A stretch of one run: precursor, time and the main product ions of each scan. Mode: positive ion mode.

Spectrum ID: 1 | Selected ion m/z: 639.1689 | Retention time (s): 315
# Mass	height %
639.1694	100
624.1451	9
609.1218	3
625.1485	3
623.1475	2
610.1226	1
608.1247	1
626.1490	1
END

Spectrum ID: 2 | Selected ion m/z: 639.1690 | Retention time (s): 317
# Mass	height %
639.1691	100
624.1453	7
609.1215	5
625.1471	3
623.1475	2
610.1228	1
608.1236	1
595.1052	1
626.1536	1
END

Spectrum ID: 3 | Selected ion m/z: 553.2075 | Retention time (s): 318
# Mass	height %
343.1180	100
193.0860	93
151.0748	25
344.1208	25
179.0688	17
169.0841	17
194.0897	11
521.1823	10
211.0955	8
161.0578	8
155.0677	7
167.1061	7
165.0901	6
327.1226	6
111.0800	6
355.1210	5
287.0571	5
137.0591	5
345.1218	4
149.0941	4
522.1818	4
195.0986	4
END

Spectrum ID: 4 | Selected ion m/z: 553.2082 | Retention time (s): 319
# Mass	height %
193.0851	100
343.1178	98
151.0744	32
169.0857	20
344.1207	19
179.0683	15
194.0880	12
165.0885	10
521.1812	10
211.0957	9
167.1062	8
155.0673	7
161.0589	7
327.1219	6
111.0798	5
355.1201	5
522.1867	5
123.0794	4
137.0567	4
345.1230	3
149.0938	3
287.0529	3
END

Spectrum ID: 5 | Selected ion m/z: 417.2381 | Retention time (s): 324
# Mass	height %
150.0534	100
151.0577	19
106.0642	19
209.0789	9
206.1142	7
109.0639	7
119.0826	6
132.0434	6
97.0641	6
123.0396	5
113.0585	5
179.1052	5
386.1048	5
115.0741	5
153.0891	4
181.0854	4
95.0852	4
111.0794	4
69.0686	3
123.1186	3
107.0654	3
95.0480	3
END

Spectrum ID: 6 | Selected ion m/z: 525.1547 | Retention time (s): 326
# Mass	height %
270.0871	100
256.0723	22
271.0912	19
375.1922	7
237.1127	5
123.0813	4
341.1038	4
267.1206	4
181.0813	3
343.1176	3
272.0913	3
269.0824	3
195.0963	3
523.2962	3
123.0389	3
209.0772	2
263.1303	2
245.1279	2
193.0822	2
113.0580	2
257.0697	2
347.1955	2
END

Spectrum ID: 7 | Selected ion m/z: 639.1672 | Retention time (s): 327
# Mass	height %
639.1676	100
609.1212	7
624.1460	4
610.1217	2
625.1460	2
608.1230	2
595.1072	1
623.1495	1
636.4187	1
611.1255	1
END

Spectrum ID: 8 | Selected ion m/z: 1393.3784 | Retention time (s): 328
# Mass	height %
639.1672	100
640.1716	37
638.1685	20
641.1696	8
625.1475	1
END

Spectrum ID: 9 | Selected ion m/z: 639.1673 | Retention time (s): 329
# Mass	height %
639.1675	100
609.1196	7
624.1443	4
610.1225	2
625.1462	2
608.1229	2
595.1041	1
623.1490	1
611.1274	1
251.1236	1
END

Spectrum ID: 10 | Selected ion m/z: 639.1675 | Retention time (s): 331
# Mass	height %
639.1675	100
609.1209	6
624.1417	5
610.1237	2
625.1475	1
608.1216	1
623.1490	1
595.1033	1
611.1469	1
626.1554	1
343.1167	1
END

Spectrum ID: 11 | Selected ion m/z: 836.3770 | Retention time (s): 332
# Mass	height %
495.2490	100
836.3773	80
435.2277	33
496.2519	31
436.2304	9
497.2560	7
158.0798	6
342.1333	5
437.2421	5
477.2382	2
225.1347	2
339.1838	2
140.0694	2
438.2455	1
252.1591	1
END

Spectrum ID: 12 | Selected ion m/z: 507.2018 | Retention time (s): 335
# Mass	height %
393.0967	100
394.0988	24
367.1170	20
507.2011	18
339.1214	12
423.1426	12
395.1488	5
368.1230	4
395.1010	4
340.1255	4
337.0326	3
424.1467	3
379.1545	2
405.1359	2
209.0779	1
123.0393	1
223.0917	1
153.0524	1
123.0765	1
END

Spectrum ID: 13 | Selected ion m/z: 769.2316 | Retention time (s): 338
# Mass	height %
684.1658	100
685.1700	52
683.1655	30
666.1539	13
686.1755	13
669.1433	5
667.1590	5
665.1597	3
655.1667	3
682.1622	3
687.1770	3
638.1550	2
641.1486	2
670.1517	2
668.1548	2
769.2335	2
123.0401	1
654.1650	1
671.1551	1
519.1971	1
343.1165	1
END

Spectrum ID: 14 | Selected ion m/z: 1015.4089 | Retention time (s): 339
# Mass	height %
519.1985	100
520.2014	31
363.0818	11
521.2071	5
364.0918	4
343.1157	3
517.2599	3
237.1089	3
253.1029	3
123.0393	3
295.1473	2
137.0574	2
501.2722	2
519.3221	2
416.2677	2
519.2958	2
309.1672	2
179.1044	2
567.2846	2
165.0486	2
499.2462	2
756.3658	2
END

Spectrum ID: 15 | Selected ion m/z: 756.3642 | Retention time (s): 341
# Mass	height %
416.2697	100
670.1505	99
671.1542	55
669.1505	30
417.2741	28
672.1585	14
652.1393	10
343.1163	7
756.3696	5
641.1465	4
653.1414	4
655.1262	3
673.1602	3
341.1039	3
418.2757	3
137.0544	2
388.2743	2
123.0403	2
668.1431	2
654.1434	2
753.2354	2
651.1389	2
END

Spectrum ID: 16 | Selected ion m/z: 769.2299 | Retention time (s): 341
# Mass	height %
684.1639	100
685.1720	55
683.1726	36
343.1146	20
686.1773	18
209.0781	18
123.0406	16
137.0558	16
666.1706	14
181.0818	12
341.1009	11
267.1187	11
295.1512	11
277.1396	10
251.1218	9
197.0795	9
357.1295	9
364.0827	8
311.1587	8
207.0957	8
138.0620	8
383.1665	7
END

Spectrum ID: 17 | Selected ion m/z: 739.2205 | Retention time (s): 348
# Mass	height %
655.1627	100
654.1562	96
737.2413	37
656.1644	29
653.1528	28
636.1443	16
625.1513	8
739.2306	7
657.1669	7
639.1646	7
736.2473	6
637.1517	6
667.1614	5
652.1521	5
640.1384	4
669.1797	4
638.1488	4
635.1455	4
611.1671	3
623.1705	3
691.2389	3
723.2287	3
END

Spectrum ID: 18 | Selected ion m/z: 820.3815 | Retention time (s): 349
# Mass	height %
479.2541	100
419.2325	65
820.3830	54
480.2570	30
420.2367	18
142.0845	12
421.2462	7
481.2607	5
342.1313	3
141.0773	3
461.2402	2
143.0931	2
123.0400	2
422.2559	2
343.1312	1
482.2652	1
338.1725	1
255.1169	1
209.1416	1
137.0562	1
197.0770	1
339.1804	1
END

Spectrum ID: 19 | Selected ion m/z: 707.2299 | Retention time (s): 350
# Mass	height %
707.2310	100
639.1703	2
641.1476	2
692.2061	2
255.1189	1
123.0407	1
677.1826	1
123.0799	1
638.1705	1
640.1469	1
137.0569	1
676.1819	1
197.0785	1
181.0840	1
693.2070	1
329.1551	1
209.0773	1
705.3588	1
237.1100	1
691.2009	1
403.1954	1
379.1696	1
END

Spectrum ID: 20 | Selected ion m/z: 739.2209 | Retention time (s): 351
# Mass	height %
654.1548	100
655.1600	68
653.1516	34
737.2405	32
656.1630	20
636.1417	17
639.1356	7
637.1464	7
736.2435	6
476.2987	6
625.1511	6
640.1392	4
635.1455	4
638.1459	3
691.2360	3
657.1628	3
652.1533	3
626.1522	3
611.1381	3
611.1691	3
669.1722	3
624.1563	2
END

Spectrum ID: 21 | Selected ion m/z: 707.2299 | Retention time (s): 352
# Mass	height %
707.2296	100
476.2986	19
477.3056	7
639.1661	6
641.1470	4
692.2054	3
364.0928	3
123.0400	2
640.1379	2
237.1094	2
255.1195	2
642.1437	2
267.1189	2
365.0949	2
195.0983	2
209.0786	1
221.1112	1
251.1247	1
113.0583	1
252.1194	1
329.1608	1
181.0840	1
END

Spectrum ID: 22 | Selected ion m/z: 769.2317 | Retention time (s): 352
# Mass	height %
684.1668	100
685.1698	53
683.1656	29
476.2975	24
686.1751	18
477.3018	10
666.1519	10
313.1624	7
667.1597	4
669.1471	4
655.1610	3
682.1592	3
665.1604	3
123.0403	3
687.1727	3
478.3035	3
638.1662	2
267.1200	2
251.1234	2
474.2842	2
656.1593	2
641.1428	2
END

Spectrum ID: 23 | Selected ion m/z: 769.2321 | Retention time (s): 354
# Mass	height %
684.1646	100
685.1700	53
683.1682	31
666.1512	15
686.1749	12
181.0824	8
137.0575	7
667.1602	7
669.1330	6
343.1165	6
237.1088	5
255.1180	5
209.0770	5
397.1931	5
123.0393	5
682.1595	4
195.0990	4
665.1669	4
655.1597	4
739.2286	4
211.0964	4
267.1190	4
END

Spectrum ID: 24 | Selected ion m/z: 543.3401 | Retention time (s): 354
# Mass	height %
407.2404	100
123.0403	37
543.3442	34
209.0777	30
195.0972	26
408.2440	22
179.0676	16
183.0609	16
253.1012	16
267.1200	16
295.1133	15
137.0571	13
163.0716	13
329.1490	12
197.0741	12
325.1594	11
396.2612	10
113.0596	10
181.0837	10
125.0934	10
223.0903	10
341.1576	9
END

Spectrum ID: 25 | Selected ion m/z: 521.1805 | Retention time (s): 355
# Mass	height %
343.1165	100
355.1168	60
344.1207	19
356.1205	17
179.0676	12
165.0859	4
299.0522	4
277.1369	4
123.0386	4
287.0558	4
357.1224	3
161.0578	3
345.1220	3
518.3753	3
181.0843	3
113.0581	2
461.3589	2
519.4097	2
355.0709	2
177.0838	2
123.0795	2
459.3476	2
END

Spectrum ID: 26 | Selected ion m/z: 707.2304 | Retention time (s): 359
# Mass	height %
707.2307	100
677.1827	2
641.1442	1
639.1656	1
692.2076	1
705.4307	1
123.0397	1
197.0773	1
181.0803	1
640.1600	1
END

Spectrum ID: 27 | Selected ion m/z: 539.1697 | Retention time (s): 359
# Mass	height %
270.0879	100
358.1360	57
357.1322	29
271.0910	17
359.1380	14
269.0807	4
272.0935	2
328.0892	2
179.0666	2
237.1087	2
327.0842	1
123.0402	1
360.1384	1
181.0822	1
227.0707	1
267.1244	1
342.1155	1
251.1238	1
343.1075	1
END

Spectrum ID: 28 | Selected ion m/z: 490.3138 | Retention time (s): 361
# Mass	height %
490.3148	100
488.2958	24
487.3593	8
488.3642	7
434.2531	6
432.2385	5
209.0798	5
151.1109	4
123.0394	4
241.0844	4
357.1363	4
123.0795	3
137.0559	3
431.3474	3
277.1801	2
211.0941	2
169.0857	2
195.1029	2
97.0656	2
115.0735	2
293.1740	2
255.1169	2
END

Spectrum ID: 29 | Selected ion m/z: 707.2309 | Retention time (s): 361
# Mass	height %
707.2308	100
639.1694	24
641.1503	14
705.4303	11
640.1602	8
638.1663	6
571.0997	5
137.0561	4
181.0834	4
329.1553	4
123.0388	3
209.0784	3
403.1945	3
677.1821	3
237.1143	3
223.0909	2
255.1211	2
704.3791	2
341.1577	2
704.4371	2
345.1564	2
692.2013	2
END

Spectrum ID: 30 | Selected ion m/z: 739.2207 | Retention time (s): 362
# Mass	height %
654.1550	100
655.1598	58
737.2410	47
653.1535	33
636.1435	17
656.1632	16
736.2456	8
625.1508	6
639.1417	6
637.1476	6
635.1447	4
652.1511	4
667.1637	4
657.1675	3
691.2343	3
611.1685	3
626.1583	2
640.1420	2
638.1519	2
719.2300	2
624.1557	2
668.1686	2
END

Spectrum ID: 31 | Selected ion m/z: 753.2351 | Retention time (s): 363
# Mass	height %
668.1717	100
669.1750	87
667.1706	37
670.1802	23
650.1591	20
639.1642	8
753.2329	7
649.1627	7
654.1490	7
653.1447	7
651.1602	6
123.0406	5
671.1839	5
729.4622	4
666.1696	4
625.1509	4
652.1603	4
751.4329	3
209.0772	3
343.1152	3
195.0977	3
181.0849	3
END

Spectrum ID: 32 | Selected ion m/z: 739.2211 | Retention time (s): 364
# Mass	height %
654.1543	100
737.2402	64
655.1598	58
653.1530	33
656.1627	16
636.1426	15
736.2406	10
639.1607	7
637.1440	6
625.1487	6
611.1693	4
691.2347	4
635.1461	4
667.1639	4
719.2306	4
652.1453	3
638.1481	3
626.1533	3
657.1667	3
640.1422	3
668.1667	3
669.1750	3
END

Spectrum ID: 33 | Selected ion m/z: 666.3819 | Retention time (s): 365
# Mass	height %
407.2406	100
295.1501	23
408.2435	18
357.1305	15
266.1478	11
123.0402	10
309.1646	10
423.2328	8
151.0700	7
663.4578	7
209.0785	7
197.0765	7
193.0820	6
137.0550	6
251.1237	6
296.1562	6
309.1303	6
353.1555	5
152.0787	5
237.1090	5
311.1457	5
123.0790	5
END

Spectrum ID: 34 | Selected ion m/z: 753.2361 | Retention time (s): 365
# Mass	height %
668.1714	100
669.1772	69
667.1672	37
650.1593	22
670.1767	21
653.1451	7
753.2418	6
649.1648	6
123.0410	6
715.2025	5
651.1614	5
639.1637	5
671.1794	5
647.1314	4
181.0819	4
193.0803	3
209.0772	3
652.1577	3
751.4255	3
654.1617	3
387.2045	3
253.1332	3
END

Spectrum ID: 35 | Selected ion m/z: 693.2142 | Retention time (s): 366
# Mass	height %
625.1516	100
626.1529	34
624.1536	26
693.2130	14
627.1570	7
623.1404	2
637.1500	2
628.1609	1
137.0573	1
END

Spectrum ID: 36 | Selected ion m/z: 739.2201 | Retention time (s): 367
# Mass	height %
654.1554	100
737.2416	90
655.1602	80
653.1525	36
656.1638	22
636.1442	18
639.1608	16
736.2430	12
137.0575	9
667.1605	9
637.1396	9
611.1671	9
123.0401	9
209.0789	8
635.1583	8
719.2334	7
736.6077	7
625.1437	6
691.2338	6
723.2202	6
668.1712	6
652.1509	5
END

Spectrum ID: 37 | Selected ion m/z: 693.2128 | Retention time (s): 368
# Mass	height %
625.1516	100
626.1562	38
693.2155	25
624.1533	25
627.1579	7
637.1494	4
289.0686	3
623.1409	3
123.0400	2
209.0769	2
329.1584	2
253.1022	2
181.0815	2
267.1197	2
311.1469	2
255.1223	2
137.0581	1
337.1568	1
153.0519	1
193.0790	1
249.1089	1
325.1601	1
END

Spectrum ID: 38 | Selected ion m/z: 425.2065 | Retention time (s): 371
# Mass	height %
357.1326	100
369.1313	58
327.0862	57
237.1059	22
301.0676	22
313.0689	21
181.0830	17
328.0895	16
425.2108	16
342.1073	15
370.1314	15
123.0417	14
209.0744	14
123.0781	13
423.2353	13
358.1324	12
95.0837	11
179.0637	10
183.0594	10
179.1041	10
223.0920	9
343.1135	8
END

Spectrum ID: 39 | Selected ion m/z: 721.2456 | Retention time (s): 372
# Mass	height %
721.2451	100
655.1595	5
706.2225	3
654.1598	2
691.1991	2
705.2173	2
123.0414	2
653.1497	2
707.2336	1
625.1573	1
677.2211	1
267.1196	1
597.1522	1
656.1678	1
719.4961	1
181.0835	1
197.0760	1
341.1633	1
137.0559	1
293.1369	1
329.1530	1
209.0774	1
END

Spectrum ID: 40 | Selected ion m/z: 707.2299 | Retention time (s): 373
# Mass	height %
639.1671	100
640.1698	32
638.1683	24
707.2305	16
641.1655	11
571.1061	5
624.1422	3
637.1469	3
123.0393	3
341.1006	2
642.1586	2
197.0793	2
329.1587	2
341.1588	2
705.4757	2
570.1017	2
385.1813	1
255.1184	1
623.1431	1
253.1031	1
209.0790	1
705.2391	1
END

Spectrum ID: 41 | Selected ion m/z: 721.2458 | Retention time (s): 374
# Mass	height %
721.2460	100
655.1583	7
625.1549	7
654.1671	5
597.1570	4
677.2296	3
653.1450	3
123.0411	3
691.2006	3
626.1572	3
656.1636	3
706.2169	3
609.1544	3
181.0842	3
705.2148	3
381.1861	2
295.1516	2
707.2241	2
341.1045	2
667.1626	2
255.1170	2
97.0649	2
END

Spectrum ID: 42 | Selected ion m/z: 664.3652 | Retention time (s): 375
# Mass	height %
307.1497	100
293.1355	82
407.2425	72
309.1674	45
421.2171	37
345.1807	35
151.0724	29
123.0397	26
401.2401	24
255.1215	22
308.1556	22
317.1868	21
346.1849	21
449.2633	20
389.1706	19
294.1388	19
329.1537	18
357.1332	17
375.1924	17
197.0746	17
445.2336	17
408.2450	17
END

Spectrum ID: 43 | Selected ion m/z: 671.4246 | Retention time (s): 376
# Mass	height %
671.4250	100
360.2144	53
407.2402	52
361.2183	13
408.2440	13
615.3642	5
151.0711	2
137.0553	2
364.0894	2
365.0979	2
123.0391	2
616.3669	2
409.2477	2
669.4080	1
362.2217	1
209.0775	1
311.1463	1
138.0634	1
279.1568	1
219.1214	1
237.1102	1
341.1599	1
END

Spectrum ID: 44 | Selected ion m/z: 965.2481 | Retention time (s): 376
# Mass	height %
625.1516	100
965.2463	41
626.1548	35
624.1512	32
947.2335	31
604.3822	22
623.1370	21
948.2393	17
621.3625	15
627.1582	9
946.2350	8
605.3870	8
622.3675	6
949.2456	6
919.2480	6
622.1361	6
920.2487	4
369.1866	4
918.2337	3
945.2190	3
602.3680	3
963.2334	3
END

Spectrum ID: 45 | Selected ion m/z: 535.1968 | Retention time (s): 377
# Mass	height %
357.1331	100
369.1329	64
358.1365	22
370.1353	15
179.0686	6
327.0841	4
313.0720	4
342.1087	3
359.1379	3
371.1366	2
123.0405	2
535.1948	2
354.1052	1
532.3920	1
301.0710	1
137.0564	1
533.3900	1
235.1301	1
123.0779	1
161.0582	1
END

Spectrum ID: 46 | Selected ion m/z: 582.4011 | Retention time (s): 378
# Mass	height %
232.1322	100
230.1166	79
276.1226	75
322.1287	47
304.1181	40
294.1334	26
204.1372	26
248.1279	23
258.1121	21
169.0491	20
231.1201	16
202.1217	16
233.1366	14
260.1271	13
277.1250	12
203.1062	11
323.1328	10
302.1021	10
278.1378	9
220.1317	8
136.0749	8
378.1901	8
END

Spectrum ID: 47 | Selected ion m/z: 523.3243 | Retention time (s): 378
# Mass	height %
521.3098	100
523.3243	72
465.2457	11
467.2619	4
466.2417	2
391.1715	2
181.0821	1
251.1249	1
137.0580	1
223.0970	1
468.2672	1
221.1129	1
123.0391	1
355.1208	1
347.1886	1
END

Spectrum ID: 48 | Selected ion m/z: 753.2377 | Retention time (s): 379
# Mass	height %
668.1714	100
669.1766	59
667.1699	32
650.1608	18
670.1806	17
639.1706	7
653.1489	7
651.1650	6
753.2382	5
649.1650	4
671.1799	3
666.1664	3
652.1592	3
654.1551	3
640.1736	2
625.1501	2
638.1674	2
750.4740	1
END

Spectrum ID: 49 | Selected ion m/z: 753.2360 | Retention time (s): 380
# Mass	height %
668.1713	100
669.1755	66
667.1695	33
650.1588	20
670.1795	19
653.1455	8
639.1700	8
651.1612	8
666.1672	4
753.2402	4
649.1685	4
671.1827	3
640.1685	3
652.1550	3
654.1462	2
638.1698	2
625.1533	2
137.0558	2
123.0409	2
181.0834	2
209.0794	1
721.2145	1
END

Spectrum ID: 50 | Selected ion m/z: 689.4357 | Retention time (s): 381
# Mass	height %
689.4360	100
625.1519	75
624.1555	28
626.1566	16
633.3739	5
623.1354	4
353.1776	4
517.3256	3
307.0974	3
279.1024	3
137.0577	3
209.0780	3
123.0416	2
686.4417	2
637.1479	2
251.1034	2
381.1719	2
325.1853	2
255.1181	2
687.4500	2
329.1560	2
253.1039	2
END

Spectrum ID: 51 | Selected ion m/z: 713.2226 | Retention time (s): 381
# Mass	height %
373.1281	100
374.1315	21
303.0502	11
305.0634	10
355.1167	9
275.0530	8
341.1016	8
327.1219	7
627.1522	3
647.1344	3
375.1311	3
356.1202	3
97.0628	3
328.1258	2
304.0525	2
342.1057	2
313.1091	2
287.0530	2
646.1299	2
710.4240	2
306.0661	1
285.0381	1
END

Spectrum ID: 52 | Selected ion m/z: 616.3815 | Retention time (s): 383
# Mass	height %
616.3820	100
560.3192	9
562.3331	4
561.3226	3
341.0997	2
597.1371	2
327.1214	1
598.1396	1
336.1440	1
504.2584	1
563.3340	1
343.1139	1
290.1389	1
486.2449	1
137.0570	1
181.0831	1
123.0404	1
318.1291	1
345.1661	1
355.1194	1
197.0788	1
195.0973	1
END

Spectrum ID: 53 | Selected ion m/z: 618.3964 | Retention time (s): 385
# Mass	height %
618.3962	100
616.3813	65
343.1158	13
562.3345	9
341.1009	9
355.1185	8
560.3166	7
597.1337	6
598.1470	5
601.3116	4
509.2159	4
295.0945	4
329.1526	4
123.0398	4
313.1061	3
561.3198	3
369.1684	3
209.0774	3
273.0349	3
615.4568	3
497.2129	2
255.1177	2
END

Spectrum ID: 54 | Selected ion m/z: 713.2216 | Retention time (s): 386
# Mass	height %
373.1277	100
371.2223	84
123.0404	72
647.1276	60
137.0550	59
209.0764	48
710.2142	48
181.0824	47
195.0996	43
374.1299	41
710.4245	40
343.1165	40
385.1862	40
251.1263	36
353.1601	35
369.1911	35
237.1083	33
253.0985	33
711.4210	32
341.1564	31
341.0981	29
646.1208	28
END

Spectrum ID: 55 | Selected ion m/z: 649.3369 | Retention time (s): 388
# Mass	height %
341.1020	100
357.1336	63
455.2061	27
617.3117	25
343.1155	22
342.1057	21
649.3340	17
277.2146	16
313.1038	14
339.1211	13
221.1521	12
197.0774	12
195.0965	12
251.1236	11
341.1584	11
329.1568	11
181.0829	10
255.1189	10
137.0554	10
409.1652	10
403.1918	9
237.1079	8
END

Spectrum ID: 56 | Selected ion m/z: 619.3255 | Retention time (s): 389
# Mass	height %
343.1176	100
619.3265	95
341.1017	84
509.2179	35
437.1951	33
617.3123	25
355.1170	23
601.3168	22
344.1200	19
342.1056	15
313.1065	13
510.2209	12
438.1985	10
617.4669	10
273.0393	9
602.3173	8
421.1676	7
356.1208	6
425.1936	6
491.2038	6
326.0779	6
540.0044	5
END

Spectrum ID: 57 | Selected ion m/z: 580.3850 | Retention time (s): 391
# Mass	height %
580.3851	100
404.2424	28
302.1748	25
478.3170	21
362.2322	14
330.1693	14
348.1808	11
524.3230	9
405.2459	8
376.2482	7
479.3228	6
228.1009	6
246.1109	6
422.2539	5
303.1773	5
274.1073	5
202.1214	5
304.1917	5
331.1709	4
506.3126	4
363.2338	4
184.0958	3
END

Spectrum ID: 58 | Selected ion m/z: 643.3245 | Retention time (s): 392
# Mass	height %
365.0990	100
364.0924	40
366.1019	20
367.1042	3
123.0392	2
641.3658	2
643.3216	1
640.1739	1
209.0762	1
344.1172	1
363.0852	1
193.0825	1
343.1172	1
341.1592	1
181.0833	1
137.0566	1
END

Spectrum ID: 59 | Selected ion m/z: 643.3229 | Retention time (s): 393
# Mass	height %
365.0985	100
364.0905	37
366.1027	20
367.1088	3
137.0563	2
329.1569	2
341.1575	2
209.0765	2
643.3232	2
123.0409	2
323.1441	2
295.1509	2
325.1606	2
641.3182	2
640.1702	2
253.1042	2
197.0782	2
211.0916	1
641.3596	1
121.0614	1
237.1094	1
123.0795	1
END

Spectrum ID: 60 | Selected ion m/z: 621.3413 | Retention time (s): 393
# Mass	height %
343.1160	100
341.1004	33
344.1206	26
342.1047	23
619.3245	10
313.1058	7
618.3156	6
314.1081	5
509.2160	4
540.0004	3
326.0761	3
601.3121	3
619.4462	3
345.1275	2
123.0396	2
619.3764	2
279.2307	2
437.1969	2
273.0383	2
510.2208	2
327.0783	2
221.1156	2
END

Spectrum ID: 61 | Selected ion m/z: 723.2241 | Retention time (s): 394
# Mass	height %
723.2242	100
721.2142	3
693.1761	2
708.1995	2
694.1785	1
665.1832	1
692.1794	1
709.2031	1
END

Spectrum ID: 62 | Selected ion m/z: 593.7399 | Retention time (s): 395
# Mass	height %
435.2270	100
495.2477	89
436.2297	30
496.2516	29
593.7414	13
437.2378	8
158.0798	7
497.2552	6
477.2386	6
206.1155	6
140.0691	4
192.1360	3
419.2313	3
268.1337	2
225.1348	2
355.0661	2
417.2137	2
478.2429	2
339.1814	1
197.0793	1
207.1192	1
141.0766	1
END

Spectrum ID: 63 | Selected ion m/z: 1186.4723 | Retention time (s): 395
# Mass	height %
1186.4698	100
495.2482	72
692.2272	48
496.2506	22
693.2316	19
435.2265	14
691.2296	11
694.2322	4
497.2525	4
436.2287	4
479.2552	3
1184.4760	3
706.2453	2
593.7352	2
419.2318	1
799.5139	1
480.2552	1
707.2446	1
695.2443	1
477.2416	1
690.2108	1
800.5328	1
END

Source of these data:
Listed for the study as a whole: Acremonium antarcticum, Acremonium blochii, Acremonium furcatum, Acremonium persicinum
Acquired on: impact HD
Preparation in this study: Fungi grown on Cheerios-based medium, extracted, analysed by LC-MS/MS on a Bruker impact HD QTOF.
Medium: Cheerios-based medium
Method: LC-MS/MS, Bruker impact HD
Data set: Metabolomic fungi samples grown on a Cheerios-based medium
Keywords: Metabolomic, fungi, Microbes, Cheerios
Accession: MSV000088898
